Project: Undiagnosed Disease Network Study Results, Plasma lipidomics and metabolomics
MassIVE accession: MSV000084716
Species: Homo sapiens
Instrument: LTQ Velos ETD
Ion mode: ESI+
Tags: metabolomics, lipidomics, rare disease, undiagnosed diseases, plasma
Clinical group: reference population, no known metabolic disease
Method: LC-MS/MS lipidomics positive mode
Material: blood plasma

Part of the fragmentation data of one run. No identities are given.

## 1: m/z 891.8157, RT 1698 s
(591.5727,52)|(592.5640,100)|(603.5662,28)|(604.5629,53)|(874.8555,17)

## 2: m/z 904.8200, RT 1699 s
(575.5466,5)|(578.6137,5)|(601.6521,21)|(602.6564,62)|(603.6591,83)|(604.6281,98)|(605.6175,100)|(606.6370,41)|(607.6157,37)|(630.6400,6)|(631.6391,9)|(869.9028,8)|(886.9089,21)|(887.9456,68)

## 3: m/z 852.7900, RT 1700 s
(550.6321,5)|(551.5693,26)|(552.5742,70)|(553.5781,70)|(577.6288,24)|(578.5740,80)|(579.5719,100)|(581.6408,4)|(835.8218,15)

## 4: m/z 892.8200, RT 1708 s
(577.6327,6)|(578.6691,9)|(579.6553,5)|(590.6581,6)|(591.7094,38)|(592.6797,100)|(593.6249,76)|(603.6542,17)|(604.6613,52)|(605.6504,43)|(618.6817,9)|(619.6740,9)|(874.9033,9)|(875.9573,23)

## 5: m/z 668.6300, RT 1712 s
(283.2945,14)|(311.2826,22)|(369.3427,46)|(370.3638,100)|(371.3743,80)|(650.7175,13)|(651.6483,10)|(668.6388,18)

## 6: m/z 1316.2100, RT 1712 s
(691.6520,11)|(818.8617,6)|(986.1739,11)|(1055.9130,10)|(1149.9788,6)|(1184.2047,14)|(1192.2823,10)|(1226.8199,13)|(1258.0721,9)|(1265.1467,19)|(1266.0474,25)|(1268.1357,29)|(1280.5486,23)|(1289.4780,10)|(1297.1396,25)|(1298.2412,100)|(1298.9893,32)|(1299.6448,18)

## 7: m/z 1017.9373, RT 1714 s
(369.3043,100)|(370.3216,56)|(493.4495,10)|(494.4814,8)|(565.5466,7)|(566.5903,7)|(647.5984,19)|(648.6409,26)|(649.6509,42)|(650.6174,60)|(730.7272,5)

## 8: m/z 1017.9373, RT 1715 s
(369.3684,100)|(493.5316,8)|(565.5341,8)|(647.6967,27)|(649.6773,57)

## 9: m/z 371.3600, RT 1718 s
(135.1237,36)|(147.1189,37)|(148.1168,37)|(161.1478,33)|(162.1415,42)|(203.1829,36)|(204.1739,47)|(216.1823,44)|(230.2500,37)|(234.2523,36)|(243.2578,44)|(244.2452,100)|(245.2563,46)|(258.2383,55)|(259.2607,43)|(260.2654,71)|(274.2849,49)|(288.3045,49)

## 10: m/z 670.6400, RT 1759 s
(285.2801,14)|(303.3073,26)|(311.3186,21)|(312.2487,15)|(313.3130,8)|(370.3684,31)|(371.4303,19)|(532.4769,7)|(583.4545,9)|(594.5187,7)|(610.2888,13)|(612.4041,10)|(613.3484,9)|(634.5463,12)|(635.4346,9)|(652.6943,100)|(653.6581,42)|(662.0909,7)

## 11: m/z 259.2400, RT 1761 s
(81.0897,10)|(95.1090,25)|(107.1458,9)|(109.1170,18)|(119.0658,19)|(121.0898,14)|(133.0398,45)|(135.1597,21)|(147.1345,83)|(149.1465,31)|(161.1686,34)|(163.1411,39)|(175.1771,47)|(177.1306,25)|(189.2263,51)|(203.2009,100)|(217.1907,25)|(231.1740,20)

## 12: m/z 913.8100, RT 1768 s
(599.7059,4)|(600.6934,7)|(605.6975,5)|(606.7020,10)|(608.7219,4)|(627.7657,47)|(628.6855,100)|(629.6442,22)|(630.6243,40)|(656.7059,9)

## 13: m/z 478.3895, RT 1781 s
(365.1235,11)|(389.3920,9)|(391.3176,15)|(393.1316,27)|(415.2687,11)|(417.3942,16)|(418.3578,40)|(419.2678,37)|(420.3218,20)|(421.2795,23)|(434.2722,12)|(435.3040,11)|(442.1303,15)|(443.2101,28)|(459.4428,28)|(460.3866,86)|(461.2820,100)|(469.5187,21)

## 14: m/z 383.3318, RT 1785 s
(135.0930,8)|(157.1715,12)|(163.1142,13)|(239.1453,8)|(243.2340,11)|(247.2159,18)|(253.1735,15)|(257.1268,9)|(271.1672,8)|(295.1677,12)|(301.2234,16)|(309.2254,8)|(323.1588,23)|(325.2221,8)|(327.1584,20)|(347.2164,8)|(355.2840,8)|(365.2436,100)

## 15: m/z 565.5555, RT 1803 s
(141.1725,13)|(155.1706,12)|(253.2136,21)|(281.2221,39)|(291.2052,13)|(297.2561,14)|(299.3625,13)|(309.3538,58)|(327.3045,12)|(427.4248,16)|(435.1996,13)|(477.3353,14)|(505.2495,42)|(507.2383,38)|(521.2377,12)|(547.4347,83)|(548.3751,100)|(557.2236,13)

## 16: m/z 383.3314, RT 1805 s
(157.1207,2)|(163.2108,2)|(225.1405,1)|(239.1257,1)|(247.2489,2)|(251.1364,1)|(253.2013,3)|(271.3066,1)|(281.1738,1)|(295.1490,2)|(301.1661,2)|(309.3298,1)|(323.2118,3)|(324.3223,1)|(325.1376,2)|(327.0789,3)|(365.2950,16)|(383.3284,100)

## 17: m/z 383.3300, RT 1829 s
(123.0726,1)|(137.1643,1)|(157.0939,2)|(211.2177,1)|(247.2156,2)|(253.0798,3)|(281.2122,1)|(295.1312,2)|(301.2812,2)|(309.2988,1)|(323.2225,4)|(325.1263,2)|(327.1516,3)|(337.2719,2)|(347.2465,1)|(365.2876,16)|(366.2296,1)|(383.3310,100)

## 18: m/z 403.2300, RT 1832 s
(283.2670,100)|(284.2651,26)|(329.1442,33)|(343.0537,4)|(361.0818,5)|(384.3817,5)|(385.3128,13)

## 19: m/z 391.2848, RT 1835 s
(71.0795,14)|(113.1300,34)|(114.1091,13)|(149.0225,100)|(150.0031,49)|(167.0079,21)|(167.9870,8)|(195.1932,5)|(260.9280,9)|(262.1063,18)|(279.0880,44)|(280.1648,75)|(332.2659,10)|(335.0147,4)|(357.2363,5)|(373.3191,7)|(374.1834,24)|(375.2357,23)

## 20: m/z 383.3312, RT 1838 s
(123.0427,8)|(137.0121,7)|(157.0890,12)|(163.1078,8)|(239.1687,6)|(247.2753,18)|(251.1452,6)|(253.0710,20)|(295.1514,17)|(301.2024,11)|(309.2070,7)|(323.2273,23)|(325.1776,13)|(327.0935,23)|(337.2189,9)|(347.2191,7)|(365.3039,100)|(366.1826,10)

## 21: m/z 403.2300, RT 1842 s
(283.2879,100)|(284.2725,28)|(329.1312,31)|(343.1938,5)|(384.3128,6)|(385.2693,15)|(386.2532,4)

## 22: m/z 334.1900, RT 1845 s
(99.0710,10)|(101.1197,16)|(105.0602,14)|(149.1245,10)|(169.1222,17)|(171.1467,13)|(205.1686,9)|(215.1214,82)|(249.1163,14)|(257.2217,9)|(271.0443,13)|(274.2092,38)|(275.0627,13)|(276.1507,22)|(293.1899,13)|(299.2723,11)|(316.2342,100)|(317.2457,91)

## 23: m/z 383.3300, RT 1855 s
(157.1303,10)|(225.1610,7)|(239.1694,7)|(247.2669,13)|(251.1348,7)|(253.2028,16)|(271.2067,7)|(281.2063,7)|(283.1123,6)|(295.2504,13)|(301.2017,7)|(309.1961,7)|(323.1825,25)|(325.2690,8)|(327.1550,21)|(347.2195,8)|(365.3073,100)|(366.3636,6)

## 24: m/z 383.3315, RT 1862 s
(137.0729,7)|(157.1267,10)|(163.1791,9)|(225.1378,8)|(239.1341,6)|(247.2311,12)|(251.1382,7)|(253.1783,16)|(271.2689,8)|(295.1708,13)|(301.1377,9)|(323.1146,27)|(325.1975,11)|(327.0613,24)|(337.1868,9)|(347.1795,7)|(365.2720,100)|(366.2255,7)

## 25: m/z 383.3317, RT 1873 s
(107.1441,6)|(137.0793,7)|(157.2065,12)|(163.1565,11)|(175.1064,6)|(247.2715,17)|(253.1448,18)|(281.2440,7)|(283.2836,6)|(295.1774,12)|(301.2549,8)|(309.2998,7)|(323.1638,27)|(325.1818,12)|(327.0985,26)|(337.3144,8)|(347.2712,10)|(365.2951,100)

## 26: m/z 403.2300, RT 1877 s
(283.2502,100)|(284.2358,25)|(329.1137,30)|(343.1953,4)|(384.2838,6)|(385.2843,13)

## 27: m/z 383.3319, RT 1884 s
(123.1295,8)|(137.1498,7)|(157.1131,15)|(163.1596,11)|(183.0842,7)|(239.1656,8)|(253.1542,20)|(267.1755,8)|(271.2572,9)|(295.2060,19)|(301.2244,9)|(309.2534,10)|(323.2077,27)|(325.1964,14)|(327.1570,23)|(339.1775,7)|(365.2841,100)|(366.3318,9)

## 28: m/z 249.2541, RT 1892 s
(118.1574,29)|(132.1012,100)|(231.1543,10)

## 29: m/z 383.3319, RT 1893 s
(123.0536,1)|(137.0393,1)|(157.0688,2)|(163.1862,1)|(239.2224,1)|(247.2407,2)|(253.1181,2)|(281.2802,1)|(285.2867,1)|(295.2023,2)|(301.1972,1)|(323.1184,4)|(325.2184,1)|(327.0861,4)|(337.2025,1)|(347.2924,2)|(365.2795,17)|(383.3318,100)

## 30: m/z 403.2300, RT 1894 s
(283.3005,100)|(284.2758,26)|(329.1364,29)|(384.3599,5)|(385.2928,14)

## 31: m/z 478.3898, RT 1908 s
(347.1616,6)|(365.1996,10)|(391.3473,6)|(393.0711,11)|(415.2590,9)|(417.4229,8)|(418.2922,19)|(419.1544,17)|(420.3041,17)|(421.1592,17)|(435.1661,9)|(437.2590,8)|(442.1997,6)|(443.2609,20)|(459.7042,18)|(460.3658,50)|(461.2801,61)|(478.3846,100)

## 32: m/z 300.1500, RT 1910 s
(166.0633,5)|(199.0852,33)|(200.1751,34)|(236.9960,6)|(239.2268,5)|(240.1898,25)|(242.2804,7)|(244.1367,5)|(254.2353,12)|(256.2526,7)|(257.2009,7)|(258.2879,12)|(259.0999,8)|(264.1301,8)|(265.1819,5)|(272.0251,5)|(282.2419,71)|(283.2290,100)

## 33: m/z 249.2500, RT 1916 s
(118.1006,27)|(132.1171,100)|(231.1498,10)

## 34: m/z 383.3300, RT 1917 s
(123.0801,8)|(137.0901,6)|(157.1160,14)|(163.1152,12)|(213.1611,7)|(225.2399,6)|(239.1880,10)|(253.1678,17)|(295.1760,15)|(301.2541,7)|(309.1898,7)|(323.1446,27)|(325.1457,8)|(327.1672,20)|(347.2862,6)|(355.4135,6)|(365.2805,100)|(366.3740,6)

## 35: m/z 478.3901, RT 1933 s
(295.1781,9)|(335.1920,10)|(365.2092,13)|(393.1698,17)|(394.1251,12)|(397.2495,10)|(415.2215,10)|(417.4077,10)|(418.2560,33)|(419.1537,33)|(420.1996,20)|(421.1240,23)|(433.2976,11)|(442.3473,12)|(443.2849,29)|(459.5394,23)|(460.3577,84)|(461.2920,100)

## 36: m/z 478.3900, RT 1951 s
(361.3099,11)|(365.2284,10)|(390.3636,8)|(391.3283,10)|(393.2197,14)|(404.3245,10)|(417.6606,17)|(418.2915,34)|(419.2015,39)|(420.1884,22)|(421.2709,29)|(433.4855,17)|(435.2509,13)|(442.2914,13)|(443.3019,23)|(459.8211,46)|(461.3401,100)|(469.4357,17)

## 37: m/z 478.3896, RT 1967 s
(361.3332,6)|(365.2376,11)|(391.2949,8)|(393.0612,17)|(417.3163,9)|(418.2603,27)|(419.1739,33)|(420.2372,19)|(421.2034,13)|(433.3751,6)|(434.2726,8)|(435.2080,7)|(436.2630,9)|(443.2420,21)|(459.6983,27)|(460.4676,60)|(461.2975,57)|(478.3966,100)

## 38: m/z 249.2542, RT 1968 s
(118.1543,30)|(132.1384,100)|(231.1406,11)

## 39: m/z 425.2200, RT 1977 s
(123.0757,7)|(237.1293,6)|(239.1819,7)|(251.0184,6)|(267.1795,7)|(295.1778,14)|(309.1389,6)|(325.2128,7)|(337.2108,10)|(351.2097,7)|(365.1641,100)|(366.1133,7)|(367.0883,13)|(383.1749,7)|(389.0242,8)|(406.3500,14)|(407.2528,53)|(408.3480,19)

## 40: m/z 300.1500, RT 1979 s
(199.0836,15)|(200.1635,15)|(225.2315,2)|(239.9894,10)|(240.9979,3)|(242.2461,2)|(244.2095,3)|(254.1376,5)|(256.2536,2)|(258.2018,2)|(264.2146,3)|(265.2005,3)|(272.3027,2)|(273.2184,2)|(281.3174,2)|(282.1991,24)|(283.1821,27)|(300.1479,100)

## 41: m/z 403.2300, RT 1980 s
(283.2729,100)|(284.2448,28)|(329.0986,29)|(343.2099,4)|(384.2686,5)|(385.2328,15)

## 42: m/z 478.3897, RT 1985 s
(365.2355,10)|(390.1452,7)|(391.2705,14)|(393.1422,11)|(404.3428,8)|(417.2337,8)|(418.1806,23)|(419.1212,24)|(420.1434,16)|(421.1281,16)|(432.2859,7)|(442.2759,8)|(443.2151,26)|(459.3822,13)|(460.4552,74)|(461.3087,69)|(469.4632,8)|(478.3848,100)

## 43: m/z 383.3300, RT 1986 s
(123.1035,8)|(137.1769,7)|(157.0979,10)|(163.1628,7)|(239.1655,6)|(247.2433,14)|(251.1402,9)|(253.2119,19)|(295.1418,13)|(301.1609,12)|(323.2225,24)|(325.2559,10)|(327.1360,25)|(337.1731,7)|(347.2255,12)|(355.2282,7)|(365.3272,100)|(366.2350,8)

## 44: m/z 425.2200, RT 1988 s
(123.0288,6)|(237.1295,6)|(251.0822,6)|(253.1804,5)|(267.1857,5)|(281.1075,7)|(295.1195,11)|(325.1990,6)|(337.2186,10)|(351.3088,7)|(365.1896,100)|(367.1957,16)|(369.2369,5)|(379.2444,5)|(383.3573,5)|(389.3264,6)|(407.3110,46)|(408.3835,17)

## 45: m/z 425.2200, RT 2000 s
(123.0260,5)|(195.1861,5)|(237.1883,7)|(267.1257,7)|(281.1723,8)|(295.1566,13)|(309.2411,5)|(311.1147,4)|(337.2707,10)|(351.1762,7)|(365.2035,100)|(367.1593,14)|(379.1954,6)|(381.2867,6)|(383.3417,5)|(389.2397,6)|(407.3075,44)|(408.3673,17)

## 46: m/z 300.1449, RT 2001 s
(199.0668,66)|(200.0869,52)|(211.2242,6)|(215.2159,5)|(225.2314,8)|(240.2808,30)|(241.1670,6)|(243.1856,6)|(254.2596,13)|(258.2199,15)|(264.0223,9)|(265.2606,10)|(268.9897,6)|(272.3412,8)|(273.2843,9)|(281.2239,6)|(282.2494,86)|(283.1833,100)

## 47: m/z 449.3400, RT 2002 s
(141.0990,5)|(239.1688,4)|(277.1848,3)|(290.2014,4)|(291.2460,7)|(319.3005,3)|(335.1909,17)|(361.3430,5)|(369.2204,4)|(387.1930,3)|(389.2079,15)|(391.1694,10)|(403.4138,5)|(405.2794,4)|(407.3324,3)|(431.2907,31)|(432.2328,9)|(449.3430,100)

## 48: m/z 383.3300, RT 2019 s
(122.9937,1)|(137.1038,1)|(157.0798,2)|(163.1945,2)|(247.2400,2)|(251.1614,1)|(253.1375,3)|(295.1579,2)|(301.2499,2)|(309.1809,1)|(323.1689,4)|(325.1904,2)|(327.0703,3)|(338.9146,1)|(341.2163,1)|(347.2508,1)|(365.2672,18)|(383.3247,100)

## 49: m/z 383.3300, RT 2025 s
(123.0640,7)|(157.1999,10)|(163.1740,9)|(225.2367,7)|(239.2021,9)|(253.1686,14)|(267.2115,7)|(283.3435,6)|(295.1685,18)|(301.2890,9)|(311.3637,6)|(323.1935,26)|(325.3014,12)|(327.0609,22)|(337.3439,8)|(347.4192,8)|(365.2841,100)|(366.2134,7)

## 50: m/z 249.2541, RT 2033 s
(118.1061,27)|(132.1335,100)|(231.1306,11)

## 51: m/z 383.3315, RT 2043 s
(137.0329,1)|(157.1407,2)|(163.1344,2)|(211.1501,1)|(247.2365,2)|(251.1049,1)|(253.0969,2)|(267.1326,1)|(295.1529,2)|(301.2636,1)|(309.2119,1)|(323.1776,3)|(325.2288,2)|(327.1620,3)|(347.2644,1)|(365.2790,15)|(366.1715,1)|(383.3279,100)
